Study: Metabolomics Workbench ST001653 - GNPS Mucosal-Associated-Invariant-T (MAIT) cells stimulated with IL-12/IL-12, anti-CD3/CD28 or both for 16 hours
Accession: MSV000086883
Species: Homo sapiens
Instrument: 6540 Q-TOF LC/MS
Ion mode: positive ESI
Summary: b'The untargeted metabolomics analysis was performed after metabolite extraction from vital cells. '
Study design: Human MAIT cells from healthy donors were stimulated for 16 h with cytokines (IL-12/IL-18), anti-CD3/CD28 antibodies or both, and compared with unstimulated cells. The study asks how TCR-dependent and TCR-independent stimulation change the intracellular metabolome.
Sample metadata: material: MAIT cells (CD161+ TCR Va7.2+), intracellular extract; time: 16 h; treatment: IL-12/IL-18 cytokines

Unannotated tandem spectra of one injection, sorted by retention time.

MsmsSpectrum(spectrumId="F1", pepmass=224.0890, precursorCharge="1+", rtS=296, masses=[79.9795, 80.0190, 80.0314, 83.9581, 84.0010, 88.9504, 89.0335, 95.9714, 124.8549, 134.9405, 135.0128, 137.1272, 137.9651, 139.9147, 148.9117, 153.9167, 156.8897, 158.8846, 192.2129, 206.9857], heights=[56, 3, 4, 85, 5, 15, 11, 100, 10, 33, 12, 15, 49, 42, 22, 28, 30, 6, 21, 32])

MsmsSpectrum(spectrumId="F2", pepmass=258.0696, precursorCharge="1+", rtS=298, masses=[113.9649, 172.1062, 181.8681, 184.0230, 198.9337, 198.9934, 202.8528, 202.8914, 214.9776, 215.0386, 216.9414, 216.9970, 217.8258, 217.8556, 217.8884, 239.1900], heights=[26, 11, 15, 4, 100, 2, 35, 3, 26, 2, 28, 3, 21, 23, 4, 20])

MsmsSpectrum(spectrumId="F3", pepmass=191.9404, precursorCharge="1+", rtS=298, masses=[60.0426, 60.9883, 74.9604, 82.0410, 82.0924, 82.9805, 83.0404, 89.9377, 104.9568, 104.9869, 105.0089, 122.9668, 133.9036, 133.9638, 134.0944, 134.8905, 150.1054, 152.8993, 152.9274], heights=[40, 60, 10, 67, 3, 32, 17, 17, 100, 10, 6, 55, 86, 5, 80, 49, 21, 34, 3])

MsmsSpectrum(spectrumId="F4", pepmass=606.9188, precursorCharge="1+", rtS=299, masses=[154.1147, 172.1618, 187.7751, 344.2985, 380.9599, 476.3828, 492.8115, 508.8975, 521.1733, 535.6415, 536.3308, 536.4222, 538.3232, 538.6700, 552.3105, 552.6767, 552.7864, 566.1858, 571.2620, 582.9203], heights=[7, 4, 9, 4, 8, 11, 23, 19, 27, 22, 69, 4, 2, 3, 100, 4, 6, 8, 28, 7])

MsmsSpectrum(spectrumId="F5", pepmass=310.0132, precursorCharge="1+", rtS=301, masses=[83.9294, 83.9528, 137.0636, 137.1150, 144.9927, 145.0483, 149.0708, 149.1283, 171.9668, 205.9101, 209.1334, 216.2179, 223.1181, 223.1539, 223.2173, 232.8505, 233.1333, 233.1709, 239.0118, 250.9077, 256.0236], heights=[58, 8, 77, 3, 61, 5, 38, 6, 36, 28, 19, 10, 24, 100, 8, 13, 23, 3, 69, 35, 33])

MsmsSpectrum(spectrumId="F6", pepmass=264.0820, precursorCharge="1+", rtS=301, masses=[84.0447, 119.9593, 134.0195, 136.0740, 137.0833, 153.9027, 184.9861, 188.8976, 200.8826, 204.9193, 206.8775, 212.9449, 220.8755, 220.9189, 220.9560, 224.0645, 225.9358, 264.0793], heights=[11, 20, 28, 11, 14, 21, 19, 11, 49, 57, 13, 60, 100, 10, 6, 8, 14, 30])

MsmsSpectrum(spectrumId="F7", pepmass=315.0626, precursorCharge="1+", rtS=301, masses=[136.0626, 155.9557, 160.9153, 160.9407, 160.9877, 171.9672, 184.0008, 184.0324, 187.0043, 187.9601, 187.9905, 217.0412, 227.0153, 227.0847, 238.8811, 238.9264, 249.0424, 263.1457, 272.0076, 277.1049, 294.8207], heights=[27, 7, 100, 16, 7, 27, 45, 8, 42, 20, 2, 28, 87, 6, 31, 3, 8, 22, 33, 30, 22])

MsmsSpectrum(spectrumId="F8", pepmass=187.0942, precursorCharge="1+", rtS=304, masses=[60.9379, 100.9350, 100.9568, 100.9961, 101.9657, 102.0901, 102.9967, 103.9637, 116.9735, 158.0843, 187.0908], heights=[3, 10, 100, 4, 2, 23, 4, 19, 10, 5, 14])

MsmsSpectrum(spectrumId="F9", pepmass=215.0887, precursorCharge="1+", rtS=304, masses=[70.9802, 71.0232, 84.9571, 111.0408, 127.9668, 128.9852, 140.1562, 140.9094, 148.9642, 148.9968, 152.9217, 200.0106, 205.0525], heights=[100, 6, 22, 94, 31, 27, 16, 53, 58, 7, 33, 16, 20])

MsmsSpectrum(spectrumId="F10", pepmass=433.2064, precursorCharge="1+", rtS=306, masses=[78.1103, 99.0287, 136.0627, 147.9156, 155.0715, 156.0718, 156.1295, 162.0186, 162.0444, 164.1743, 233.2592, 233.9886, 305.3423, 363.7095, 381.7509, 389.1802, 399.8475, 400.2032, 433.2088], heights=[3, 9, 12, 20, 23, 66, 4, 28, 3, 10, 2, 15, 96, 10, 56, 16, 18, 7, 100])

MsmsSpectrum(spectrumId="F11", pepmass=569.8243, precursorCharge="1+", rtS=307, masses=[61.0400, 61.0626, 100.0836, 114.0381, 114.0584, 191.1130, 216.0394, 336.9488, 380.0044, 380.0845, 394.2050, 470.8819, 471.3079, 491.7207, 515.9114, 533.9283, 534.0052, 534.0451], heights=[100, 8, 23, 31, 5, 32, 5, 33, 52, 5, 66, 26, 11, 13, 19, 86, 6, 4])

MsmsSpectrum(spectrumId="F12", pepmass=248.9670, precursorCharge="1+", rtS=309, masses=[61.0100, 61.0441, 77.0836, 97.0278, 97.0498, 118.9208, 149.9033, 149.9366, 164.9252, 198.9333, 212.9442, 212.9917, 218.9466, 231.1818, 244.8672], heights=[100, 11, 4, 56, 10, 26, 49, 9, 73, 25, 65, 4, 9, 4, 27])

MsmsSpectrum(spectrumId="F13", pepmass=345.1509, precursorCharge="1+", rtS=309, masses=[61.9147, 70.0640, 97.1335, 103.0126, 103.0551, 117.0726, 117.1031, 117.1177, 136.0629, 136.0943, 136.1106, 173.0562, 194.1807, 221.0190, 235.7391, 301.1107, 301.1715, 318.6585, 323.1707], heights=[17, 37, 13, 58, 4, 35, 4, 3, 100, 8, 4, 3, 4, 33, 39, 48, 3, 9, 9])

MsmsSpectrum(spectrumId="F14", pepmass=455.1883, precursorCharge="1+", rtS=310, masses=[109.0877, 163.9703, 190.2190, 190.2431, 306.9255, 309.7782, 310.2480, 332.1616, 349.2807, 349.3486, 360.7873, 366.7486, 380.8031, 383.7368, 386.7764, 398.2424, 407.8499, 418.3880, 418.7875, 438.0273], heights=[46, 34, 12, 6, 13, 17, 14, 100, 86, 7, 16, 10, 21, 26, 65, 14, 50, 17, 12, 4])

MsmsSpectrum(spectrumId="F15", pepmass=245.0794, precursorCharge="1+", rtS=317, masses=[79.0556, 79.1064, 129.9712, 137.0671, 146.1164, 148.0613, 148.1189, 156.8896, 156.9282, 156.9435, 172.8589, 172.8986, 172.9277, 175.0041, 194.9714, 204.0737], heights=[100, 5, 37, 46, 54, 81, 4, 84, 4, 6, 98, 9, 4, 24, 41, 7])

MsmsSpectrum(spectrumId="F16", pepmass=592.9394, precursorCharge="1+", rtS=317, masses=[97.0280, 136.1593, 152.0566, 202.7853, 208.2057, 242.0502, 312.7858, 498.6651, 498.6962, 498.7583, 508.5887, 513.2833, 529.4698, 560.9094, 562.0688, 577.7714, 585.6702], heights=[45, 6, 100, 8, 19, 8, 15, 4, 3, 11, 35, 4, 12, 31, 9, 6, 11])

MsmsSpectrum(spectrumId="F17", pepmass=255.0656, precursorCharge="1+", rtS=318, masses=[84.9582, 84.9860, 85.0262, 85.0507, 136.1633, 140.9121, 166.9125, 170.9273, 184.8802, 186.9204, 198.8953, 198.9283, 198.9740, 214.9084, 222.1470], heights=[77, 9, 82, 7, 4, 31, 33, 56, 39, 39, 11, 100, 7, 81, 3])

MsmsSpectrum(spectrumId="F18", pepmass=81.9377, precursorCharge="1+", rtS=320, masses=[70.2502, 80.4178, 81.9366], heights=[9, 4, 100])

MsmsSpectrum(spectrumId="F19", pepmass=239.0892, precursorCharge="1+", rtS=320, masses=[62.9486, 83.0192, 84.9595, 84.9861, 144.0834, 151.9234, 151.9575, 178.0696, 180.1138, 196.9277, 204.9163, 222.0898, 235.1919], heights=[10, 18, 100, 6, 13, 23, 3, 38, 21, 19, 2, 4, 17])

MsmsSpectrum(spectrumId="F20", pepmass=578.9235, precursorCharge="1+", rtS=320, masses=[112.0505, 136.0623, 177.0596, 212.7810, 297.8510, 358.8412, 408.4158, 426.9001, 430.2566, 447.1251, 466.8250, 467.1785, 477.8789, 482.7026, 515.7160, 516.7380, 516.8000, 525.6929, 560.9059, 561.4092, 562.3747, 571.9186], heights=[100, 100, 30, 8, 26, 62, 61, 11, 8, 19, 26, 21, 7, 34, 21, 90, 12, 19, 95, 11, 27, 17])

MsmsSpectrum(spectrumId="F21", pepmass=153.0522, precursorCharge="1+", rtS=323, masses=[67.9335, 67.9548, 67.9699, 68.0212, 70.9798, 71.0026, 71.0151, 85.9446, 85.9895, 86.9517, 104.9562, 108.9755, 109.0176, 110.0689, 112.9168, 113.9381], heights=[78, 7, 3, 44, 100, 10, 3, 41, 3, 39, 19, 75, 3, 67, 2, 29])

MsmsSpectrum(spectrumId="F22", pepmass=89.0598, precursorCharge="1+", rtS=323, masses=[60.9856, 62.9814, 63.0004, 72.9368, 79.9536, 80.9402, 81.9372, 81.9646, 81.9790, 82.9367], heights=[17, 12, 2, 29, 8, 35, 100, 7, 3, 24])

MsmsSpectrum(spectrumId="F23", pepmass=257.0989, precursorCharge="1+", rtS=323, masses=[168.9962, 170.8000, 198.9343, 200.8783, 200.9862, 201.1530], heights=[32, 5, 43, 100, 3, 3])

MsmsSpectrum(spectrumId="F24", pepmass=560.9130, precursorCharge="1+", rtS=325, masses=[96.9551, 131.0017, 136.0605, 177.0650, 177.0983, 241.9257, 312.8289, 383.9821, 400.9760, 425.8531, 428.8650, 430.0616, 431.3902, 442.7715, 447.8335, 461.3567, 484.7951, 493.6925, 493.7904, 496.6637, 514.6951, 553.3281], heights=[5, 9, 94, 56, 8, 6, 10, 23, 51, 12, 26, 10, 9, 17, 8, 7, 29, 100, 6, 50, 33, 9])

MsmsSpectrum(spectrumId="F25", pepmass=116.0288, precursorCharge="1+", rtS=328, masses=[60.9852, 61.0061, 70.0649, 70.0812, 70.1035, 71.0656, 71.0868, 72.9859, 73.0260, 75.0267, 75.0597, 86.0158], heights=[46, 4, 100, 25, 3, 33, 6, 63, 2, 46, 3, 35])

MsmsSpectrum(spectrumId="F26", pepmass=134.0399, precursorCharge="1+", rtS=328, masses=[60.9871, 75.0004, 75.0256, 84.9604, 84.9995, 86.0190, 92.9014, 92.9410, 121.0893, 121.1352], heights=[93, 98, 9, 77, 3, 100, 96, 7, 43, 4])

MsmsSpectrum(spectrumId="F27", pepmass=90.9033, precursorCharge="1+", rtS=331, masses=[60.9857, 64.7885, 85.2324], heights=[100, 5, 11])

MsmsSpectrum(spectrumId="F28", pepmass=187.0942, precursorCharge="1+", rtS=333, masses=[62.9358, 62.9709, 79.0180, 84.9581, 100.9563, 108.0632, 130.9062, 143.8692, 145.1908], heights=[40, 3, 100, 23, 85, 66, 20, 19, 2])

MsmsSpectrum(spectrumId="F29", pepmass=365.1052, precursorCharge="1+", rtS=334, masses=[108.9340, 136.0597, 136.1624, 164.0570, 204.2261, 250.9147, 252.2624, 260.8275, 275.8500, 285.8069, 301.9955, 302.8104, 304.3380, 306.8392, 328.8647, 329.0408, 357.1553], heights=[11, 100, 3, 18, 8, 13, 34, 6, 34, 20, 5, 57, 11, 24, 24, 17, 7])

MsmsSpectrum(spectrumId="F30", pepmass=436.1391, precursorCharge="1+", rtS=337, masses=[111.0444, 111.0906, 122.0272, 238.9245, 289.0872, 293.8130, 307.3581, 324.7415, 324.8177, 328.8809, 358.8247, 358.8555, 358.8799, 369.7702, 381.8203, 419.1257, 419.2006], heights=[100, 7, 72, 2, 56, 43, 14, 52, 4, 3, 37, 7, 6, 5, 29, 26, 3])

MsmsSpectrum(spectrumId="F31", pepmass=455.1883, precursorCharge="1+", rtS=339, masses=[148.8357, 170.1459, 178.0683, 244.1214, 283.0060, 287.9805, 316.2101, 316.7809, 342.7955, 349.7906, 350.8165, 350.9951, 359.8494, 393.8614, 393.9149, 394.0322, 399.3818, 400.8419, 400.9302, 455.1874], heights=[17, 3, 14, 5, 3, 7, 2, 11, 31, 10, 5, 2, 14, 36, 6, 1, 1, 24, 2, 100])

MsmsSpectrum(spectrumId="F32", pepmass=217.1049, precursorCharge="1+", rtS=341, masses=[62.9258, 83.0489, 83.0812, 84.9586, 84.9694, 98.0226, 98.0470, 118.9179, 118.9585, 129.0170, 133.9087, 136.9230, 180.9179, 182.9080, 182.9248, 182.9912, 198.9307, 198.9883, 199.0054, 200.9261, 213.1754, 217.1039], heights=[10, 46, 3, 20, 9, 36, 7, 38, 4, 3, 38, 25, 16, 39, 60, 3, 50, 5, 2, 7, 3, 100])

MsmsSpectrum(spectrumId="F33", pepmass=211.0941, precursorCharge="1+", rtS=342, masses=[84.9956, 85.0469, 85.9451, 96.9601, 107.0591, 114.1513, 120.9519, 121.8489, 122.9664, 124.9670, 136.9204, 138.9624, 142.9501, 151.9198, 152.9794, 169.0618], heights=[2, 3, 20, 17, 33, 3, 38, 4, 12, 14, 65, 11, 23, 4, 100, 22])

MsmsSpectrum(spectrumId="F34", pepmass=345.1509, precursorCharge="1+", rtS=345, masses=[108.8941, 133.9278, 136.0670, 151.1141, 164.1171, 201.8461, 214.0999, 227.0428, 231.1089, 231.8563, 234.9749, 256.8228, 258.2812, 267.8358, 267.9090, 269.8577, 276.0724, 279.9137, 282.8859, 282.9190, 283.3043, 298.7680], heights=[16, 68, 39, 61, 22, 57, 62, 34, 26, 32, 54, 68, 15, 24, 17, 57, 36, 45, 100, 17, 21, 33])

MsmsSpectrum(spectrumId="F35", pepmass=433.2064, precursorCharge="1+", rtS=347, masses=[83.0489, 83.0885, 85.0646, 112.0508, 158.0894, 164.0542, 166.8178, 173.0770, 178.0711, 242.1383, 245.0551, 245.0844, 289.0831, 331.3789, 331.7379, 331.8148, 366.7911, 375.2936, 376.7733, 381.7816, 397.0385, 397.7664], heights=[100, 7, 94, 42, 37, 49, 6, 31, 40, 12, 36, 6, 60, 19, 91, 6, 28, 11, 8, 35, 57, 25])

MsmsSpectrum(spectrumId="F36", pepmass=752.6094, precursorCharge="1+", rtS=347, masses=[80.9465, 86.0864, 140.8802, 204.9387, 225.9957, 242.1747, 265.3094, 466.5387, 476.7540, 613.2650, 618.8973, 635.5381, 662.5708, 663.8702, 668.3832, 678.9542, 693.6160, 699.3298, 711.7526], heights=[71, 19, 8, 7, 16, 4, 29, 5, 27, 44, 18, 17, 17, 16, 23, 100, 44, 4, 43])

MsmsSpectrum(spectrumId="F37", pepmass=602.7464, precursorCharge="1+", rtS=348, masses=[134.8598, 136.0611, 209.0556, 216.2715, 338.8995, 378.8907, 421.4987, 467.8175, 473.5613, 478.8100, 507.1964, 507.2469, 507.2946, 507.3432, 507.3886, 528.7442, 529.4805, 533.6415, 533.6660, 538.6072, 550.0588], heights=[21, 15, 16, 10, 37, 22, 10, 42, 7, 65, 100, 18, 6, 72, 15, 9, 36, 32, 14, 43, 25])

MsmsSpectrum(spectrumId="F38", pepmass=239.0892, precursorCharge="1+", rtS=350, masses=[80.8692, 102.0963, 136.8679, 138.9607, 139.0089, 149.9126, 172.8631, 172.9329, 179.8282, 179.8560, 179.8886, 180.9130, 180.9453, 196.9139, 198.9490, 198.9884, 204.9075], heights=[5, 11, 44, 65, 5, 47, 100, 3, 54, 7, 3, 93, 13, 37, 56, 5, 25])

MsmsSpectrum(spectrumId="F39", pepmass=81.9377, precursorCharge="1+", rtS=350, masses=[66.1339, 66.3831, 77.1929, 81.9374], heights=[7, 3, 10, 100])

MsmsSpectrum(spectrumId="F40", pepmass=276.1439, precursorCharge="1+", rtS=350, masses=[92.0683, 100.9878, 101.0133, 115.1482, 136.0629, 149.0736, 157.8738, 157.9085, 162.8328, 162.9095, 163.9077, 189.8211, 192.8527, 225.8512, 231.0536], heights=[12, 46, 4, 12, 85, 75, 67, 5, 49, 21, 58, 7, 39, 100, 51])

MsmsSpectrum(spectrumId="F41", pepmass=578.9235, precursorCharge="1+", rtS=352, masses=[111.0579, 136.0598, 260.7063, 403.9418, 434.9368, 441.9703, 446.8775, 457.4264, 462.2844, 466.7633, 496.6000, 503.1497, 503.1735, 503.2281, 525.9161], heights=[20, 100, 8, 20, 59, 5, 34, 8, 31, 8, 56, 9, 3, 14, 4])

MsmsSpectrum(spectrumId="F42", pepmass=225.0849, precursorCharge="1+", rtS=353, masses=[72.9372, 72.9618, 86.0058, 96.0500, 97.9592, 101.9848, 102.0193, 111.9825, 112.0285, 113.9618, 114.9463, 128.9628, 128.9974, 132.9550, 135.8646, 135.8955, 137.9602, 179.0788, 188.9074, 188.9355, 218.8281], heights=[31, 4, 4, 15, 70, 30, 3, 100, 4, 2, 30, 31, 2, 3, 32, 4, 49, 23, 39, 7, 26])

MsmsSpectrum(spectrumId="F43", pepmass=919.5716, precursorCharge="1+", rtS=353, masses=[238.9934, 239.0232, 437.6559, 437.8388, 528.5443, 542.9933, 559.8688, 618.4647, 636.5742, 687.3832, 724.6891, 756.5139, 756.5555, 830.5579, 870.1619, 877.8221, 877.9286, 881.5494], heights=[46, 6, 15, 36, 29, 69, 11, 7, 5, 61, 9, 34, 13, 24, 71, 100, 8, 44])

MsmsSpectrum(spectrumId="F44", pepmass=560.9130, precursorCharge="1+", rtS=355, masses=[67.0054, 97.0297, 136.0616, 136.0983, 152.0539, 164.0535, 177.0606, 292.0666, 321.9273, 333.1105, 421.3983, 436.2383, 440.9081, 446.8749, 462.9310, 462.9975, 519.9307, 519.9967, 525.6809, 560.9080], heights=[7, 12, 56, 9, 90, 100, 45, 91, 37, 18, 41, 81, 5, 25, 98, 6, 100, 10, 74, 64])

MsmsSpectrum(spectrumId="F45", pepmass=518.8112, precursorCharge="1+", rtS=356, masses=[136.0610, 136.1045, 200.7819, 376.8129, 376.8720, 382.3629, 390.1927, 393.3003, 393.3838, 395.3103, 423.9666, 452.1480, 500.9677, 502.7621, 502.8221], heights=[69, 3, 7, 54, 3, 30, 5, 100, 5, 19, 36, 43, 9, 25, 3])

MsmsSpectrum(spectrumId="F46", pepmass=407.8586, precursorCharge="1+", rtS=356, masses=[89.0572, 89.0854, 143.0609, 169.0944, 170.1204, 170.1754, 192.9785, 195.1668, 233.2548, 281.1534, 294.2713, 294.3545, 307.7895, 307.8596, 312.8329, 312.9586, 313.7773, 319.3358, 338.0290], heights=[41, 3, 17, 8, 61, 3, 8, 6, 5, 18, 15, 4, 100, 4, 14, 19, 3, 7, 14])

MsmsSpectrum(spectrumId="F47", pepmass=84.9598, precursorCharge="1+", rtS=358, masses=[62.5725, 84.9591], heights=[9, 100])

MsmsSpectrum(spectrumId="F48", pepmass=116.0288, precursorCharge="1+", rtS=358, masses=[64.9492, 64.9734, 69.9824, 71.9296, 71.9548, 72.0788, 72.9361, 72.9696, 72.9881, 73.0248, 74.9312, 74.9693, 75.0031, 88.9078, 90.9039, 99.9766, 101.9710, 102.0006], heights=[62, 5, 36, 72, 2, 17, 72, 5, 34, 2, 100, 4, 73, 7, 27, 42, 71, 9])

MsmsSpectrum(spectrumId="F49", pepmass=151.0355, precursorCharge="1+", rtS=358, masses=[66.0176, 66.0407, 66.9318, 67.0196, 67.9229, 68.0156, 68.0489, 68.9313, 68.9821, 69.0137, 69.9865, 70.9800, 82.0153, 83.9399, 84.9609, 85.0020, 86.9930, 104.9579, 105.0669, 111.0092, 122.9654, 134.1491], heights=[37, 2, 7, 5, 15, 32, 3, 46, 100, 5, 23, 49, 28, 25, 40, 2, 23, 4, 29, 28, 7, 2])

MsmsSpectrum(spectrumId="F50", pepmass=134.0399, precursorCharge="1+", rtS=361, masses=[60.9869, 61.0059, 73.0643, 73.1074, 75.0023, 77.9412, 92.8992, 92.9406, 94.9011, 117.1593, 118.9178, 118.9503, 120.0409], heights=[23, 3, 52, 3, 65, 13, 100, 2, 6, 10, 32, 4, 27])

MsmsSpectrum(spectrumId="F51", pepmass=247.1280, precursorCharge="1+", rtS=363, masses=[115.8982, 126.0336, 131.0445, 132.1008, 132.9015, 132.9510, 138.9651, 150.9120, 150.9480, 151.8213, 165.9386, 168.0926, 168.2062, 172.8594, 182.9330, 190.9313, 191.8512, 191.9066, 198.9332, 199.9299, 212.8707, 212.9435], heights=[8, 27, 6, 84, 100, 6, 39, 60, 5, 11, 44, 15, 16, 26, 42, 23, 69, 6, 27, 49, 5, 45])

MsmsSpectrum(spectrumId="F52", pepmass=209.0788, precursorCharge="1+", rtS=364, masses=[60.9844, 97.0308, 97.9926, 108.0441, 120.9545, 120.9930, 121.0127, 132.9065, 132.9356, 138.9628, 145.0986, 168.0119, 183.8225, 190.9326], heights=[14, 45, 34, 36, 100, 9, 5, 54, 8, 21, 10, 40, 21, 12])

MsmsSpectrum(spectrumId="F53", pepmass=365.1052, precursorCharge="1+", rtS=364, masses=[84.9568, 133.9307, 136.0626, 203.0459, 203.0981, 229.0918, 230.8881, 230.9278, 237.8107, 259.8044, 261.1376, 272.8576, 280.8971, 280.9357, 281.8834, 307.8237, 308.8633, 309.2526, 319.2696, 325.1887, 325.2442, 331.0548], heights=[48, 10, 12, 93, 6, 12, 73, 14, 90, 12, 20, 64, 41, 9, 12, 100, 84, 27, 98, 98, 8, 6])

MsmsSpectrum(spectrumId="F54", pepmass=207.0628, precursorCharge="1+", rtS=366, masses=[84.9583, 92.9680, 93.0992, 95.0599, 95.1039, 122.9569, 122.9802, 130.8712, 132.9015, 132.9513, 138.9636, 156.1425, 165.9147, 167.2179, 188.9966, 190.9348, 193.0317], heights=[60, 9, 6, 96, 5, 27, 5, 10, 100, 4, 47, 11, 20, 14, 30, 11, 8])

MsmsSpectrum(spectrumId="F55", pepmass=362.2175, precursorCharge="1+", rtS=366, masses=[74.9287, 103.8885, 116.0130, 116.0744, 118.8964, 177.0892, 177.1235, 177.1466, 203.0526, 203.0976, 215.9208, 215.9545, 215.9875, 236.8542, 236.8824, 267.0309, 289.0261, 290.3072, 290.3571, 291.1817, 298.8546, 352.6526], heights=[27, 8, 100, 3, 24, 90, 9, 4, 72, 6, 41, 4, 3, 59, 12, 13, 14, 61, 11, 12, 33, 11])

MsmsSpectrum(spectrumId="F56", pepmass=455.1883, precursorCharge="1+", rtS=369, masses=[215.0854, 249.8920, 280.7917, 298.8516, 326.3809, 345.9100, 361.2708, 363.8583, 363.9462, 379.8203, 405.7758, 455.1898], heights=[33, 68, 18, 80, 37, 19, 64, 100, 5, 43, 46, 70])

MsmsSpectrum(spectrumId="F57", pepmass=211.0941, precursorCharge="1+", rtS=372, masses=[68.0833, 72.9356, 97.0287, 97.0545, 138.9625, 150.9437], heights=[20, 78, 100, 16, 12, 10])

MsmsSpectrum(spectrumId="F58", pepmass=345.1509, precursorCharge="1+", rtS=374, masses=[82.0330, 88.0831, 107.0439, 136.0619, 141.8586, 156.1404, 226.8241, 230.8450, 230.9220, 243.7985, 247.8493, 266.8327, 266.8501, 266.8709, 282.9685, 283.9054, 284.8230, 302.0536, 309.7048, 330.9153, 345.1499], heights=[14, 5, 15, 100, 11, 2, 15, 37, 2, 6, 5, 12, 7, 4, 18, 5, 7, 6, 20, 3, 30])

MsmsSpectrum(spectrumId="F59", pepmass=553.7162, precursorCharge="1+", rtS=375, masses=[86.0606, 86.0874, 136.0623, 136.0981, 136.1227, 219.9642, 291.6995, 291.7288, 291.9140, 394.7551, 400.4766, 407.8468, 448.0816, 477.3543, 510.6878, 552.1484], heights=[100, 12, 64, 11, 3, 9, 23, 6, 11, 73, 10, 77, 6, 7, 6, 82])

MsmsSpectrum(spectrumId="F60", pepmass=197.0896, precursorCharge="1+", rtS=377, masses=[64.9551, 72.9386, 84.9603, 96.9609, 97.0000, 107.9898, 111.9648, 112.9250, 113.9639, 113.9842, 116.9430, 120.9519, 122.9097, 124.9378, 138.8887, 138.9184, 138.9644, 140.9521, 141.0084, 156.9335, 156.9871, 184.8564], heights=[28, 20, 13, 100, 4, 23, 15, 28, 29, 37, 41, 30, 15, 27, 6, 20, 63, 63, 3, 37, 3, 8])
